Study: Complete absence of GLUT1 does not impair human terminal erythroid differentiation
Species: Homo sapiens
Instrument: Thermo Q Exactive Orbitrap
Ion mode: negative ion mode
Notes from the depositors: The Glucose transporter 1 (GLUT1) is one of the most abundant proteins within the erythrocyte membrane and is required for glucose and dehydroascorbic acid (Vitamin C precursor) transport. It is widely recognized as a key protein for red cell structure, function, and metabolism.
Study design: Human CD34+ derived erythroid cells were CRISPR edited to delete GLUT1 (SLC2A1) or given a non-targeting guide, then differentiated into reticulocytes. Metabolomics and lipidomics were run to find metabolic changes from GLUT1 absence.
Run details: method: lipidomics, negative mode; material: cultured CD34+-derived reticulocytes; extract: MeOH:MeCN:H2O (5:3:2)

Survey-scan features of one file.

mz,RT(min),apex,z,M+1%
371.0657,3.24,4.9e4,-,-
187.1331,3.24,2.5e4,-,-
953.4850,3.25,8.2e4,-,-
615.3598,3.25,4.5e4,-,-
212.1286,3.25,3.3e4,-,-
811.9625,3.26,1.4e5,2,92
791.5152,3.26,8.8e4,-,-
579.5356,3.26,7.8e4,-,-
896.5627,3.26,7.6e4,-,-
453.3948,3.28,2.1e5,-,-
850.5602,3.28,1.9e5,1,50
686.4765,3.28,1.6e5,-,-
536.3807,3.28,1.2e5,-,-
373.0449,3.28,3.2e4,-,-
723.4976,3.29,2.1e5,-,-
593.1221,3.29,2.1e5,-,-
549.5252,3.29,1.9e5,-,-
946.5792,3.29,1.4e5,1,69
594.1229,3.29,1.4e5,-,-
314.0775,3.29,1.3e5,-,-
940.5380,3.31,1.4e5,-,-
467.4102,3.31,1.3e5,-,-
215.0921,3.31,1.0e5,-,-
312.0055,3.31,7.7e4,-,-
267.0658,3.31,7.1e4,-,-
539.3254,3.31,6.9e4,-,-
1025.1628,3.31,6.2e4,1,91
185.0812,3.31,5.8e4,-,-
339.2903,3.31,5.1e4,-,-
373.1865,3.31,4.7e4,-,-
229.1077,3.31,4.1e4,-,-
290.9687,3.34,2.0e5,-,-
948.5933,3.34,1.5e5,-,-
365.1638,3.34,1.2e5,-,-
726.5047,3.34,1.1e5,-,-
135.8934,3.34,6.6e4,-,-
967.1955,3.34,6.1e4,-,-
257.1392,3.34,5.9e4,-,-
461.3489,3.34,5.7e4,-,-
228.1600,3.34,5.0e4,-,-
329.1609,3.34,4.8e4,-,-
317.1605,3.34,4.4e4,-,-
158.9710,3.34,3.9e4,-,-
849.5849,3.36,1.6e5,-,-
409.4044,3.36,1.4e5,-,-
303.2328,3.36,1.2e5,-,-
170.1176,3.36,9.7e4,-,-
166.0392,3.36,9.2e4,-,-
1472.0614,3.36,9.0e4,-,-
743.1395,3.36,7.6e4,-,-
271.1189,3.36,5.4e4,-,-
182.0814,3.36,5.1e4,-,-
215.1282,3.36,4.3e4,-,-
242.1758,3.36,4.2e4,-,-
369.3008,3.36,4.1e4,-,-
880.6037,3.38,1.6e5,-,-
188.1283,3.38,3.4e4,-,-
489.2494,3.38,3.4e4,-,-
548.4246,3.40,1.9e5,-,-
582.5101,3.40,1.3e5,-,-
423.4207,3.40,8.6e4,-,-
481.4258,3.40,7.7e4,-,-
475.3820,3.40,7.5e4,-,-
273.1344,3.40,7.4e4,-,-
425.1850,3.40,7.3e4,-,-
1027.1616,3.40,6.4e4,-,-
171.0652,3.40,5.7e4,-,-
220.1463,3.40,5.7e4,-,-
157.0494,3.40,5.2e4,-,-
144.0655,3.40,4.6e4,-,-
241.1443,3.40,4.5e4,-,-
285.9997,3.40,4.2e4,-,-
240.0582,3.42,1.5e5,-,-
966.1969,3.42,7.6e4,-,-
243.1236,3.42,5.5e4,-,-
257.1756,3.42,5.0e4,-,-
211.1084,3.42,4.4e4,-,-
259.1186,3.42,4.3e4,-,-
230.1393,3.44,1.7e5,-,-
519.3903,3.44,1.3e5,-,-
618.4847,3.44,1.2e5,-,-
605.4460,3.44,8.4e4,-,-
744.1403,3.44,7.5e4,-,-
224.0315,3.44,7.0e4,-,-
150.0661,3.44,4.5e4,-,-
365.2182,3.45,1.8e5,-,-
904.6428,3.45,1.3e5,-,-
897.5970,3.45,1.0e5,-,-
229.1443,3.45,4.1e4,-,-
730.5761,3.47,1.7e5,-,-
594.3748,3.47,1.3e5,-,-
663.6302,3.47,1.2e5,-,-
881.6051,3.47,1.1e5,-,-
381.3374,3.47,4.4e4,-,-
227.1285,3.47,4.4e4,-,-
936.6308,3.49,1.7e5,-,-
899.6137,3.49,1.4e5,-,-
702.5427,3.49,1.2e5,-,-
850.4699,3.49,1.2e5,-,-
451.4520,3.49,1.0e5,-,-
866.6298,3.49,8.9e4,-,-
703.5978,3.49,5.7e4,-,-
904.5779,3.49,4.7e4,-,-
299.2593,3.49,4.2e4,-,-
835.5238,3.49,1.8e5,-,-
858.5640,3.49,1.4e5,-,-
922.6531,3.49,1.2e5,1,65
861.5398,3.49,7.9e4,-,-
709.5617,3.49,4.5e4,-,-
239.1287,3.49,4.2e4,-,-
152.0705,3.49,3.1e4,-,-
802.5735,3.51,2.1e5,1,57
795.6349,3.51,1.8e5,1,45
951.6797,3.51,1.5e5,1,53
909.6340,3.51,1.1e5,1,50
465.4679,3.51,7.1e4,-,-
875.6073,3.51,6.2e4,-,-
757.5965,3.51,6.2e4,-,-
859.6154,3.52,1.2e5,1,30
932.6754,3.52,8.9e4,1,67
954.6508,3.52,5.8e4,-,-
700.5895,3.52,5.6e4,-,-
703.5635,3.52,4.6e4,-,-
181.0710,3.52,2.7e4,-,-
899.6632,3.53,1.1e5,-,-
1266.3000,3.53,1.0e5,-,-
755.5804,3.53,6.4e4,-,-
854.5904,3.53,3.2e4,-,-
793.5837,3.54,3.1e4,-,-
860.5780,3.54,8.2e4,-,-
924.6703,3.54,6.8e4,-,-
236.9919,3.54,5.3e4,-,-
650.5737,3.54,4.8e4,-,-
737.5960,3.54,3.7e4,-,-
1212.7580,3.54,2.8e4,-,-
885.6342,3.55,1.6e5,1,53
676.5891,3.55,1.6e5,1,44
728.5605,3.55,1.1e5,-,-
863.5541,3.55,9.4e4,-,-
835.6166,3.55,6.9e4,1,40
653.5489,3.55,6.5e4,-,-
705.6774,3.55,6.2e4,-,-
652.5459,3.55,5.3e4,-,-
964.6621,3.55,2.6e4,-,-
679.5654,3.56,1.7e5,1,41
857.6789,3.56,5.4e4,-,-
858.6577,3.56,4.7e4,-,-
832.5124,3.56,3.5e4,-,-
269.1509,3.56,2.2e4,-,-
847.6485,3.56,2.0e5,1,58
911.6502,3.56,1.6e5,1,58
953.6953,3.56,5.7e4,-,-
797.6509,3.56,5.6e4,-,-
786.5076,3.56,3.2e4,-,-
283.0288,3.56,2.4e4,-,-
678.5607,3.57,1.7e5,-,-
937.6659,3.57,8.8e4,1,56
642.5798,3.57,6.6e4,-,-
910.6476,3.57,5.0e4,-,-
802.5633,3.57,5.0e4,1,59
271.9408,3.57,4.7e4,-,-
674.1842,3.57,4.5e4,-,-
143.9903,3.57,3.1e4,-,-
797.5505,3.57,2.8e4,-,-
897.7079,3.58,9.1e4,1,62
208.9497,3.58,8.8e4,-,-
675.6668,3.58,8.6e4,1,51
845.6111,3.58,6.4e4,-,-
493.4995,3.58,6.1e4,1,42
821.6021,3.58,2.2e4,-,-
153.0660,3.58,2.1e4,-,-
423.4212,3.59,9.4e4,1,28
627.5215,3.59,4.0e4,-,-
900.6815,3.59,3.8e4,-,-
158.9382,3.59,2.4e4,-,-
507.5150,3.61,5.0e4,-,-
189.9790,3.61,2.9e4,-,-
337.2367,3.61,2.3e4,-,-
178.9775,3.61,2.3e4,-,-
249.8922,3.61,2.3e4,-,-
678.6047,3.61,5.4e4,-,-
238.9481,3.61,3.5e4,-,-
244.8969,3.61,3.1e4,-,-
226.9943,3.61,2.1e4,-,-
644.5988,3.62,6.7e4,-,-
805.5808,3.62,2.9e4,-,-
1026.1651,3.62,2.3e4,-,-
680.5767,3.63,1.8e5,1,65
936.7074,3.63,1.1e5,1,56
747.7242,3.63,4.7e4,1,53
939.6809,3.63,4.4e4,-,-
437.4368,3.63,3.5e4,-,-
790.5667,3.63,2.5e4,-,-
895.5076,3.63,2.4e4,-,-
171.8845,3.63,2.2e4,-,-
730.6371,3.64,4.3e4,-,-
733.6114,3.64,3.5e4,-,-
877.6722,3.64,4.1e4,-,-
870.5717,3.64,2.2e4,-,-
152.0707,3.64,1.8e4,-,-
878.6781,3.65,4.8e4,-,-
801.5051,3.65,3.1e4,-,-
231.9434,3.65,2.2e4,-,-
172.0972,3.65,1.9e4,-,-
843.5513,3.66,1.7e5,-,-
816.5334,3.66,1.1e5,1,57
717.7139,3.66,7.9e4,1,51
793.5322,3.66,5.8e4,-,-
846.5689,3.66,4.9e4,-,-
240.9248,3.66,2.5e4,-,-
738.5398,3.66,2.2e4,-,-
188.1286,3.66,1.7e4,-,-
819.5516,3.66,1.6e5,-,-
655.5529,3.66,7.8e4,1,46
535.5464,3.66,5.6e4,1,40
869.5667,3.66,4.2e4,-,-
257.1759,3.66,2.0e4,-,-
327.2546,3.66,1.8e4,-,-
451.4526,3.67,6.4e4,-,-
823.4877,3.67,2.9e4,-,-
818.5443,3.68,3.9e4,-,-
141.0659,3.68,2.1e4,-,-
675.1870,3.68,2.0e4,-,-
197.1542,3.68,1.8e4,-,-
792.5287,3.68,8.5e4,-,-
789.7718,3.68,4.2e4,1,53
827.5228,3.68,2.5e4,-,-
178.0979,3.68,2.1e4,-,-
197.0814,3.68,1.9e4,-,-
445.2439,3.68,1.6e4,-,-
794.5479,3.69,1.5e5,1,67
818.5328,3.69,3.0e4,-,-
653.4602,3.69,2.6e4,-,-
1173.7624,3.70,6.9e4,2,108
680.4784,3.70,2.9e4,-,-
549.5622,3.70,4.6e4,1,54
606.4492,3.70,3.5e4,-,-
465.4678,3.70,2.9e4,-,-
381.3379,3.70,2.4e4,-,-
429.2134,3.70,2.0e4,-,-
168.0657,3.70,1.9e4,-,-
835.5302,3.70,1.9e4,-,-
170.0814,3.70,1.8e4,-,-
782.5450,3.71,2.7e4,-,-
243.0873,3.71,1.9e4,-,-
683.5839,3.72,8.2e4,-,-
759.7607,3.72,5.7e4,1,62
1212.7588,3.72,2.2e4,-,-
186.1130,3.72,1.8e4,-,-
239.9457,3.72,1.7e4,-,-
283.2287,3.72,1.7e4,-,-
702.5438,3.73,2.5e4,-,-
158.0813,3.73,2.1e4,-,-
283.1191,3.73,1.9e4,-,-
577.5935,3.73,4.8e4,-,-
154.0500,3.73,1.9e4,-,-
775.5485,3.73,1.9e4,-,-
479.4838,3.74,4.1e4,-,-
831.8177,3.74,2.8e4,-,-
325.3114,3.74,2.0e4,-,-
313.1298,3.74,1.9e4,-,-
299.0446,3.74,1.9e4,-,-
591.6091,3.75,4.6e4,1,48
145.0860,3.75,2.0e4,-,-
219.8753,3.75,1.7e4,-,-
691.5201,3.76,3.2e4,-,-
706.5729,3.76,2.1e4,-,-
578.5972,3.76,1.9e4,-,-
641.5730,3.78,1.2e5,-,-
801.8078,3.78,5.1e4,1,63
643.5763,3.78,1.9e4,-,-
287.1504,3.78,1.8e4,-,-
687.5792,3.78,2.2e4,-,-
493.4996,3.78,1.9e4,-,-
197.0926,3.78,1.6e4,-,-
161.9127,3.79,7.5e4,-,-
679.5481,3.80,6.6e4,1,44
873.8653,3.80,2.1e4,-,-
619.6406,3.80,4.2e4,1,46
507.5151,3.80,2.3e4,-,-
172.1416,3.80,1.8e4,-,-
425.3642,3.80,1.8e4,-,-
1026.1650,3.80,1.8e4,-,-
225.1858,3.80,1.6e4,-,-
304.0862,3.81,4.3e4,-,-
704.5989,3.81,2.6e4,-,-
173.0924,3.81,2.1e4,-,-
168.0658,3.81,2.1e4,-,-
634.6597,3.81,2.0e4,-,-
154.0500,3.81,1.9e4,-,-
228.1239,3.81,1.8e4,-,-
183.0041,3.81,1.7e4,-,-
677.5506,3.82,1.3e5,-,-
341.1968,3.82,1.7e4,-,-
704.5699,3.83,1.1e5,-,-
357.1564,3.83,1.5e4,-,-
703.5987,3.83,8.9e4,-,-
843.8550,3.83,3.5e4,1,60
371.0663,3.83,1.9e4,-,-
150.0550,3.83,1.6e4,-,-
761.5587,3.84,5.8e4,1,53
633.6562,3.84,4.3e4,-,-
287.1504,3.84,1.8e4,-,-
335.0262,3.84,1.7e4,-,-
220.9956,3.85,1.7e4,-,-
157.0609,3.85,1.7e4,-,-
333.1562,3.85,1.4e4,-,-
131.0702,3.85,1.9e4,-,-
231.9434,3.85,1.7e4,-,-
661.6877,3.87,3.6e4,1,43
885.9015,3.87,3.2e4,1,54
205.0902,3.88,3.0e4,-,-
269.1397,3.88,1.8e4,-,-
291.1605,3.88,1.6e4,-,-
715.6108,3.89,2.0e5,1,56
165.0582,3.89,3.4e4,-,-
267.1241,3.89,1.8e4,-,-
675.7030,3.89,2.9e4,-,-
186.1129,3.89,2.0e4,-,-
283.2286,3.89,1.8e4,-,-
270.2157,3.89,1.6e4,-,-
183.0768,3.89,1.4e4,-,-
691.5657,3.90,2.6e4,-,-
485.0038,3.90,1.8e4,-,-
398.1158,3.90,1.7e4,-,-
172.1416,3.90,1.7e4,-,-
151.0503,3.91,1.8e4,-,-
299.1138,3.91,1.6e4,-,-
283.1191,3.92,2.1e4,-,-
848.6678,3.92,1.8e4,-,-
183.0364,3.93,1.3e5,-,-
299.0444,3.93,1.5e4,-,-
773.6346,3.94,3.7e4,-,-
717.7501,3.94,2.8e4,-,-
376.1853,3.94,2.0e4,-,-
228.1239,3.94,1.9e4,-,-
551.0331,3.94,1.7e4,-,-
159.0766,3.94,1.6e4,-,-
703.7346,3.94,2.7e4,-,-
615.1705,3.94,2.5e4,-,-
927.9492,3.94,1.9e4,-,-
325.1665,3.94,1.4e4,-,-
195.1385,3.95,1.7e4,-,-
254.0422,3.95,1.7e4,-,-
375.2940,3.95,1.4e4,-,-
785.6710,3.96,8.6e4,1,63
279.0641,3.96,4.7e4,-,-
875.1463,3.96,2.2e4,-,-
860.7108,3.96,1.9e4,-,-
259.0824,3.96,1.7e4,-,-
413.2186,3.96,1.6e4,-,-
212.1289,3.96,1.6e4,-,-
761.3911,3.96,2.0e4,-,-
253.1447,3.96,1.9e4,-,-
151.0867,3.96,1.6e4,-,-
461.3496,3.96,1.5e4,-,-
366.2684,3.96,1.5e4,-,-
231.0868,3.96,1.4e4,-,-
859.7081,3.98,2.7e4,-,-
465.1267,3.98,2.1e4,-,-
225.1858,3.98,1.7e4,-,-
787.6746,3.98,2.5e4,-,-
411.3484,3.98,2.0e4,-,-
774.6371,3.98,2.0e4,-,-
969.9965,3.98,1.8e4,-,-
468.2891,3.98,1.4e4,-,-
343.1917,3.99,2.4e4,-,-
746.7851,3.99,1.5e4,-,-
234.1579,3.99,1.4e4,-,-
759.7963,4.00,1.9e4,-,-
285.1711,4.00,1.7e4,-,-
341.2698,4.00,1.6e4,-,-
237.0915,4.01,2.5e4,-,-
467.1237,4.01,1.9e4,-,-
594.1232,4.01,1.6e4,-,-
178.0979,4.02,2.1e4,-,-
369.1923,4.02,1.6e4,-,-
381.3741,4.02,1.5e4,-,-
142.0192,4.02,1.4e4,-,-
161.0994,4.02,1.5e4,-,-
320.9972,4.03,2.0e4,-,-
231.1237,4.03,1.9e4,-,-
200.0924,4.03,1.4e4,-,-
339.2002,4.04,8.5e4,1,27
194.8529,4.04,1.6e4,-,-
270.2158,4.04,1.5e4,-,-
249.8921,4.04,1.5e4,-,-
150.8886,4.05,2.1e4,-,-
155.0816,4.05,1.9e4,-,-
269.1509,4.05,1.8e4,-,-
371.0661,4.05,1.7e4,-,-
151.0867,4.05,1.7e4,-,-
213.9635,4.05,1.5e4,-,-
312.1725,4.05,3.2e4,-,-
403.0005,4.05,2.0e4,-,-
266.1517,4.05,1.9e4,-,-
179.0739,4.05,1.9e4,-,-
183.1383,4.05,1.7e4,-,-
343.2126,4.05,1.7e4,-,-
181.0711,4.05,1.6e4,-,-
